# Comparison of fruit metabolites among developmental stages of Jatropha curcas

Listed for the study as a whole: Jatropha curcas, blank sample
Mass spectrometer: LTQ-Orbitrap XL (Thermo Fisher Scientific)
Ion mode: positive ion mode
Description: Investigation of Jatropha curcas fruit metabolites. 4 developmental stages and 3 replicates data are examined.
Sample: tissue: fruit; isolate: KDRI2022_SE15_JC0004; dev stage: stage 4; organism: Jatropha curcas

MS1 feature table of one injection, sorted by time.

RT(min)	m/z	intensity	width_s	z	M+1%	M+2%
6.32	476.161	7.6e4	25	-	-	-
6.32	519.179	6.3e4	9	-	-	-
6.32	506.246	5.9e4	7	-	-	-
6.32	727.209	4.9e4	13	-	-	-
6.32	483.133	3.7e4	7	-	-	-
6.35	228.108	3.7e5	20	-	-	-
6.35	201.993	1.9e5	12	-	-	-
6.35	546.203	1.8e5	9	-	-	-
6.35	341.066	1.7e5	7	-	-	-
6.35	488.198	1.3e5	9	1	19	-
6.35	281.071	8.8e4	5	-	-	-
6.35	518.208	7.7e4	9	-	-	-
6.35	280.103	7.6e4	17	-	-	-
6.35	261.001	5.3e4	7	-	-	-
6.35	240.072	3.6e4	21	-	-	-
6.38	525.166	6.3e4	18	2	67	-
6.38	614.251	4.8e4	9	-	-	-
6.38	784.220	3.7e4	16	-	-	-
6.41	707.222	2.9e5	20	-	-	-
6.41	1407.431	1.4e5	14	1	56	-
6.41	885.249	1.0e5	12	-	-	-
6.41	471.182	9.8e4	7	-	-	-
6.41	1039.336	6.8e4	12	-	-	-
6.41	883.258	5.8e4	14	-	-	-
6.41	1046.833	5.5e4	12	-	-	-
6.41	360.163	5.5e4	9	-	-	-
6.41	307.043	4.1e4	14	-	-	-
6.41	705.217	3.4e4	12	-	-	-
6.43	259.081	3.4e5	12	-	-	-
6.43	361.134	3.2e5	14	1	14	-
6.43	307.103	3.2e5	14	1	14	-
6.43	251.076	2.8e5	12	1	13	30
6.43	127.050	1.4e5	7	-	-	-
6.43	385.171	1.4e5	10	-	-	-
6.43	847.294	1.0e5	10	1	29	-
6.43	1369.473	1.0e5	10	1	69	-
6.43	325.122	9.5e4	10	-	-	-
6.43	277.092	9.0e4	14	-	-	-
6.43	300.166	8.9e4	7	-	-	-
6.43	1206.437	8.0e4	10	1	63	-
6.43	269.087	8.0e4	12	-	-	-
6.43	247.081	5.8e4	16	-	-	-
6.43	1227.366	5.7e4	9	-	-	-
6.43	286.113	5.3e4	14	-	-	-
6.43	1117.388	5.3e4	10	2	85	-
6.43	325.129	4.3e4	7	-	-	-
6.43	1217.390	4.1e4	9	-	-	-
6.43	529.135	3.9e4	18	-	-	-
6.43	730.299	3.8e4	10	-	-	-
6.43	224.121	3.5e4	14	-	-	-
6.43	1198.918	3.4e4	7	-	-	-
6.43	205.107	3.4e4	42	-	-	-
6.43	1189.409	3.4e4	9	-	-	-
6.47	523.187	3.3e5	16	1	21	-
6.47	1386.501	2.3e5	14	1	60	26
6.47	363.069	2.2e5	7	-	-	-
6.47	705.186	2.2e5	10	1	24	-
6.47	649.219	2.1e5	7	-	-	-
6.47	684.256	2.0e5	7	1	24	-
6.47	271.081	2.0e5	10	1	11	-
6.47	1027.358	1.9e5	10	1	39	-
6.47	525.122	1.5e5	7	-	-	-
6.47	667.230	1.3e5	10	-	-	-
6.47	864.320	1.2e5	10	1	42	-
6.47	374.166	1.0e5	10	-	-	-
6.47	1026.374	8.9e4	10	-	-	-
6.47	527.159	6.9e4	10	-	-	-
6.47	867.239	6.2e4	7	-	-	-
6.47	300.290	4.4e4	26	-	-	-
6.47	1396.965	4.4e4	12	1	52	-
6.47	234.097	3.9e4	17	-	-	-
6.47	618.236	3.8e4	9	-	-	-
6.50	516.193	1.0e5	11	-	-	-
6.50	325.105	9.7e4	14	-	-	-
6.50	200.092	8.0e4	9	-	-	-
6.50	386.166	7.8e4	14	-	-	-
6.50	360.160	7.2e4	18	-	-	-
6.50	846.309	7.1e4	11	-	-	-
6.50	360.139	6.0e4	20	-	-	-
6.50	381.090	6.0e4	18	-	-	-
6.50	197.012	4.7e4	17	-	-	-
6.50	235.129	4.1e4	7	-	-	-
6.50	1210.395	3.8e4	9	2	118	-
6.52	504.193	3.1e5	12	1	19	-
6.52	220.082	3.0e5	9	-	-	-
6.52	458.187	1.6e5	7	-	-	-
6.52	875.272	1.3e5	9	2	68	-
6.52	1046.331	9.3e4	7	1	46	-
6.52	708.226	7.9e4	20	-	-	-
6.52	868.277	5.7e4	14	2	80	-
6.55	709.198	2.8e5	19	1	26	-
6.55	362.097	2.1e5	18	2	32	-
6.55	223.081	1.9e5	14	-	-	-
6.55	533.155	1.5e5	20	2	40	-
6.55	704.214	1.4e5	16	2	63	-
6.55	1051.316	1.2e5	16	1	36	-
6.55	712.200	1.1e5	9	-	-	-
6.55	783.217	1.0e5	12	-	-	-
6.55	354.108	9.0e4	11	-	-	-
6.55	541.142	8.4e4	16	-	-	-
6.55	203.563	7.8e4	11	-	-	-
6.55	205.071	7.0e4	16	-	-	-
6.55	1049.339	6.7e4	18	-	-	-
6.55	580.209	6.0e4	7	-	-	-
6.55	1152.533	5.2e4	23	1	95	-
6.55	867.786	4.9e4	12	-	-	-
6.55	696.225	4.8e4	16	2	86	-
6.55	799.194	4.7e4	11	-	-	-
6.55	883.761	4.5e4	12	-	-	-
6.55	128.071	3.9e4	36	-	-	-
6.55	951.398	3.9e4	19	-	-	-
6.55	503.208	3.6e4	11	-	-	-
6.58	593.193	2.1e5	12	1	27	-
6.58	981.474	1.9e5	14	2	87	-
6.58	457.077	1.7e5	16	1	14	-
6.58	211.552	1.2e5	16	-	-	-
6.58	370.083	9.6e4	9	2	34	-
6.58	219.538	7.3e4	11	-	-	-
6.58	207.061	5.8e4	9	-	-	-
6.58	191.039	5.7e4	18	-	-	-
6.58	281.071	3.6e4	14	-	-	-
6.58	289.081	3.5e4	16	-	-	-
6.58	738.152	3.4e4	16	-	-	-
6.58	744.278	3.4e4	9	-	-	-
6.61	770.153	3.2e5	11	1	24	-
6.61	547.235	2.0e5	7	-	-	-
6.61	161.092	1.7e5	12	-	-	-
6.61	657.245	1.5e5	7	-	-	-
6.61	402.161	1.1e5	12	-	-	-
6.61	236.113	9.5e4	9	-	-	-
6.61	695.201	7.9e4	7	-	-	-
6.61	423.090	7.9e4	11	-	-	-
6.61	1112.270	6.8e4	7	-	-	-
6.61	519.151	6.7e4	7	-	-	-
6.61	477.181	5.3e4	9	-	-	-
6.61	610.219	4.3e4	9	-	-	-
6.64	270.118	2.0e5	11	-	-	-
6.64	147.022	1.5e5	7	-	-	-
6.64	573.125	9.8e4	13	-	-	-
6.64	337.110	8.4e4	7	-	-	-
6.64	677.181	8.2e4	9	-	-	-
6.64	303.065	6.6e4	9	-	-	-
6.64	474.123	6.0e4	9	2	46	-
6.64	178.017	4.6e4	7	-	-	-
6.64	681.131	3.8e4	11	-	-	-
6.67	335.064	2.7e5	7	-	-	-
6.67	134.045	1.6e5	9	-	-	-
6.67	165.076	1.2e5	9	-	-	-
6.67	203.032	7.1e4	5	-	-	-
6.67	192.087	5.5e4	9	-	-	-
6.67	182.102	5.2e4	7	-	-	-
6.67	663.120	3.9e4	16	-	-	-
6.67	276.048	3.7e4	18	-	-	-
6.70	755.246	3.3e5	9	1	38	-
6.70	1139.653	2.2e5	40	1	77	-
6.70	132.077	2.2e5	7	-	-	-
6.70	171.077	1.8e5	7	-	-	-
6.70	793.202	1.4e5	9	-	-	-
6.70	176.055	8.7e4	9	-	-	-
6.70	143.034	7.7e4	56	-	-	-
6.70	429.082	6.8e4	27	-	-	-
6.70	415.092	6.4e4	14	-	-	-
6.70	235.175	5.2e4	44	-	-	-
6.70	204.123	4.9e4	9	-	-	-
6.70	982.978	4.8e4	35	-	-	-
6.70	624.198	4.6e4	7	-	-	-
6.70	195.123	3.4e4	60	-	-	-
6.73	225.061	3.5e5	23	-	-	-
6.73	167.092	1.9e5	11	-	-	-
6.73	772.273	1.6e5	9	1	36	-
6.73	149.081	1.5e5	11	-	-	-
6.73	131.070	1.0e5	11	-	-	-
6.73	306.049	7.9e4	7	-	-	-
6.73	397.092	5.8e4	9	-	-	-
6.73	337.035	5.7e4	9	-	-	-
6.73	295.077	4.9e4	16	-	-	-
6.73	311.055	4.7e4	7	-	-	-
6.73	465.993	3.9e4	12	-	-	-
6.76	334.066	5.2e4	20	-	-	-
6.76	473.072	4.5e4	12	-	-	-
6.76	725.235	3.9e4	7	-	-	-
6.76	267.107	3.7e4	27	-	-	-
6.76	515.083	3.3e4	9	-	-	-
6.79	176.011	2.7e5	7	-	-	-
6.79	411.072	1.8e5	18	-	-	-
6.79	143.082	1.6e5	9	-	-	-
6.79	437.051	1.3e5	14	-	-	-
6.79	356.061	1.3e5	11	-	-	-
6.79	337.071	1.0e5	27	-	-	-
6.79	139.052	1.0e5	9	-	-	-
6.79	244.034	8.3e4	14	-	-	-
6.79	339.014	7.9e4	18	-	-	-
6.79	190.043	5.1e4	23	-	-	-
6.79	222.039	3.9e4	22	-	-	-
6.79	348.072	3.8e4	7	-	-	-
6.79	164.029	3.6e4	14	-	-	-
6.79	171.029	3.6e4	21	-	-	-
6.82	746.329	2.8e5	16	1	41	-
6.82	218.102	1.9e5	11	-	-	-
6.82	455.062	1.1e5	14	-	-	-
6.82	299.160	1.1e5	9	-	-	-
6.82	119.070	1.0e5	18	-	-	-
6.82	445.193	1.0e5	11	-	-	-
6.82	578.597	8.3e4	26	-	-	-
6.82	173.034	7.9e4	18	-	-	-
6.82	205.090	7.2e4	11	-	-	-
6.82	189.051	7.1e4	11	-	-	-
6.82	152.521	6.9e4	20	-	-	-
6.82	571.235	5.3e4	11	-	-	-
6.82	577.967	3.6e4	26	-	-	-
6.82	291.119	3.4e4	18	-	-	-
6.85	372.545	2.3e5	10	2	29	-
6.85	277.014	2.2e5	20	-	-	-
6.85	321.003	1.8e5	19	-	-	-
6.85	744.083	1.6e5	9	1	14	-
6.85	490.177	1.2e5	24	-	-	-
6.85	126.066	7.9e4	7	-	-	-
6.85	178.977	7.5e4	33	-	-	-
6.85	471.096	6.6e4	14	-	-	-
6.85	165.045	3.7e4	18	-	-	-
6.85	497.109	3.4e4	12	-	-	-
6.88	202.108	2.7e5	9	-	-	-
6.88	381.061	1.1e5	24	-	-	-
6.88	580.155	8.0e4	7	-	-	-
6.88	511.106	7.3e4	20	-	-	-
6.88	1141.659	5.1e4	40	1	34	-
6.88	132.004	4.3e4	33	-	-	-
6.88	318.040	4.1e4	16	-	-	-
6.88	120.024	3.8e4	31	-	-	-
6.91	201.993	3.3e5	36	-	-	-
6.91	177.034	2.2e5	31	-	-	-
6.91	887.289	2.0e5	9	1	33	-
6.91	130.086	1.7e5	9	-	-	-
6.91	272.088	1.4e5	9	-	-	-
6.91	904.315	1.1e5	7	-	-	-
6.91	130.008	1.1e5	35	-	-	-
6.91	134.987	1.1e5	33	-	-	-
6.91	295.129	6.6e4	9	-	-	-
6.91	925.243	6.4e4	7	1	30	-
6.91	141.959	5.8e4	33	-	-	-
6.91	365.085	4.9e4	13	-	-	-
6.91	735.220	4.3e4	9	-	-	-
6.91	179.013	4.2e4	22	-	-	-
6.91	143.040	4.0e4	26	-	-	-
6.91	235.170	3.8e4	43	-	-	-
6.91	223.003	3.7e4	27	-	-	-
6.91	199.228	3.6e4	11	-	-	-
6.94	129.055	3.1e5	9	-	-	-
6.94	918.294	1.6e5	9	1	31	-
6.94	325.035	1.3e5	7	-	-	-
6.94	281.045	1.3e5	7	-	-	-
6.94	445.114	1.3e5	7	-	-	-
6.94	123.055	1.1e5	11	-	-	-
6.94	235.081	1.1e5	11	-	-	-
6.94	441.082	1.1e5	9	-	-	-
6.94	901.268	1.0e5	9	-	-	-
6.94	939.224	8.8e4	9	1	52	-
6.94	459.093	8.8e4	7	-	-	-
6.94	344.155	5.4e4	13	-	-	-
6.94	145.531	4.9e4	7	-	-	-
6.94	143.107	3.7e4	47	-	-	-
6.97	233.063	2.1e5	9	-	-	-
6.97	415.103	1.6e5	9	-	-	-
6.97	164.055	1.6e5	9	-	-	-
6.97	131.118	1.0e5	9	-	-	-
6.97	291.048	5.5e4	9	-	-	-
6.97	204.027	4.3e4	22	-	-	-
6.97	324.165	4.3e4	9	-	-	-
6.97	829.394	4.0e4	27	2	78	-
6.97	307.024	4.0e4	11	-	-	-
6.97	553.262	3.7e4	24	-	-	-
7.00	101.060	3.4e5	10	-	-	-
7.00	385.092	3.0e5	10	1	12	-
7.00	295.024	1.6e5	31	-	-	-
7.00	130.526	7.1e4	13	-	-	-
7.00	297.040	5.5e4	20	-	-	-
7.00	184.061	3.4e4	13	-	-	-
7.00	610.211	3.4e4	11	-	-	-
7.00	106.992	3.4e4	29	-	-	-
7.03	222.061	3.3e5	10	-	-	-
7.03	221.024	3.1e5	24	1	6	-
7.03	270.118	2.0e5	15	-	-	-
7.03	203.053	1.4e5	11	-	-	-
7.03	260.017	8.8e4	10	-	-	-
7.03	341.102	8.0e4	10	-	-	-
7.03	311.092	7.7e4	10	-	-	-
7.03	399.072	5.0e4	24	-	-	-
7.03	319.161	4.1e4	13	-	-	-
7.03	444.032	3.9e4	25	-	-	-
7.03	819.917	3.7e4	31	-	-	-
7.07	325.071	2.8e5	8	-	-	-
7.07	236.149	1.2e5	8	-	-	-
7.07	133.050	1.0e5	27	-	-	-
7.07	151.060	9.5e4	12	-	-	-
7.07	302.110	6.9e4	10	-	-	-
7.07	281.081	6.6e4	10	-	-	-
7.07	189.016	6.1e4	8	-	-	-
7.07	162.076	4.8e4	24	-	-	-
7.07	429.240	4.2e4	63	-	-	-
7.07	278.087	3.5e4	8	-	-	-
7.07	159.006	3.4e4	22	-	-	-
7.10	351.069	3.0e5	12	-	-	-
7.10	210.061	2.7e5	10	-	-	-
7.10	188.067	2.4e5	10	-	-	-
7.10	348.140	1.9e5	10	-	-	-
7.10	464.188	1.4e5	8	-	-	-
7.10	543.132	1.2e5	8	-	-	-
7.10	819.416	1.0e5	37	-	-	-
7.10	522.203	1.0e5	10	-	-	-
7.10	219.098	9.7e4	10	-	-	-
7.10	289.060	9.6e4	8	-	-	-
7.10	218.060	6.7e4	31	-	-	-
7.10	367.045	6.6e4	8	-	-	-
7.10	262.050	6.4e4	22	-	-	-
7.10	402.161	5.2e4	11	-	-	-
7.10	337.090	4.7e4	13	-	-	-
7.10	182.985	4.2e4	26	-	-	-
7.10	176.032	3.5e4	27	-	-	-
7.10	115.521	3.5e4	8	-	-	-
7.13	325.043	2.9e5	8	-	-	-
7.13	217.118	2.3e5	8	-	-	-
7.13	295.102	2.3e5	15	-	-	-
7.13	118.050	9.2e4	8	-	-	-
7.13	167.092	7.6e4	11	-	-	-
7.13	313.113	7.4e4	10	-	-	-
7.13	190.144	6.8e4	8	-	-	-
7.13	335.038	6.4e4	17	-	-	-
7.13	158.081	6.1e4	10	-	-	-
7.13	187.108	4.9e4	11	-	-	-
7.13	132.102	4.5e4	16	-	-	-
7.13	335.095	4.4e4	10	-	-	-
7.16	205.118	3.6e5	9	-	-	-
7.16	323.097	3.3e5	9	-	-	-
7.16	683.144	3.3e5	6	-	-	-
7.16	447.171	3.0e5	7	-	-	-
7.16	285.118	2.6e5	7	-	-	-
7.16	129.102	2.4e5	9	-	-	-
7.16	200.139	1.7e5	7	-	-	-
7.16	233.042	1.6e5	13	-	-	-
7.16	315.129	1.5e5	7	-	-	-
7.16	627.177	1.3e5	7	-	-	-
7.16	314.108	1.3e5	13	-	-	-
7.16	497.148	1.3e5	7	-	-	-
7.16	131.070	1.2e5	11	-	-	-
7.16	211.081	1.2e5	7	-	-	-
7.16	265.050	1.0e5	6	-	-	-
7.16	353.066	1.0e5	11	-	-	-
7.16	149.081	9.9e4	7	-	-	-
7.16	229.082	8.5e4	7	-	-	-
7.16	178.053	8.2e4	7	-	-	-
7.16	357.129	8.1e4	7	-	-	-
7.16	316.160	7.9e4	9	-	-	-
7.16	299.134	6.9e4	19	-	-	-
7.16	459.209	6.6e4	7	-	-	-
7.16	255.050	5.6e4	7	-	-	-
7.16	130.602	5.5e4	15	-	-	-
7.16	217.070	4.7e4	15	-	-	-
7.19	339.092	3.8e5	5	-	-	-
7.19	361.053	3.7e5	9	-	-	-
7.19	356.119	3.7e5	9	-	-	-
7.19	118.086	3.6e5	7	-	-	-
7.19	178.108	3.5e5	7	-	-	-
7.19	305.087	3.2e5	7	-	-	-
7.19	244.093	3.2e5	7	-	-	-
7.19	333.064	2.9e5	5	-	-	-
7.19	287.076	2.7e5	7	-	-	-
7.19	310.150	2.7e5	7	-	-	-
7.19	165.076	2.6e5	7	-	-	-
7.19	189.076	2.2e5	7	-	-	-
7.19	204.123	2.1e5	7	-	-	-
7.19	177.076	2.1e5	7	-	-	-
7.19	321.058	2.0e5	7	-	-	-
7.19	377.048	1.8e5	7	-	-	-
7.19	124.039	1.8e5	7	-	-	-
7.19	219.086	1.8e5	5	-	-	-
7.19	249.072	1.8e5	7	-	-	-
7.19	145.061	1.7e5	7	-	-	-
7.19	175.060	1.6e5	7	-	-	-
7.19	206.102	1.6e5	9	-	-	-
7.19	444.171	1.6e5	5	-	-	-
7.19	278.124	1.4e5	5	-	-	-
7.19	160.061	1.3e5	7	-	-	-
7.19	161.045	1.2e5	7	-	-	-
7.19	308.145	1.2e5	7	-	-	-
7.19	479.140	1.1e5	7	-	-	-
7.19	123.055	1.1e5	18	-	-	-
7.19	354.140	1.1e5	7	-	-	-
7.19	286.150	1.1e5	10	-	-	-
7.19	171.065	1.0e5	5	-	-	-
7.19	283.102	1.0e5	5	-	-	-
7.19	186.076	1.0e5	9	-	-	-
7.19	230.006	9.4e4	5	-	-	-
7.19	164.092	8.9e4	7	-	-	-
7.19	162.113	8.8e4	27	-	-	-
7.19	245.077	8.7e4	13	-	-	-
7.19	211.012	8.7e4	5	-	-	-
7.19	291.130	8.4e4	9	-	-	-
7.19	179.055	8.2e4	9	-	-	-
7.19	222.097	8.0e4	7	-	-	-
7.19	178.071	8.0e4	7	-	-	-
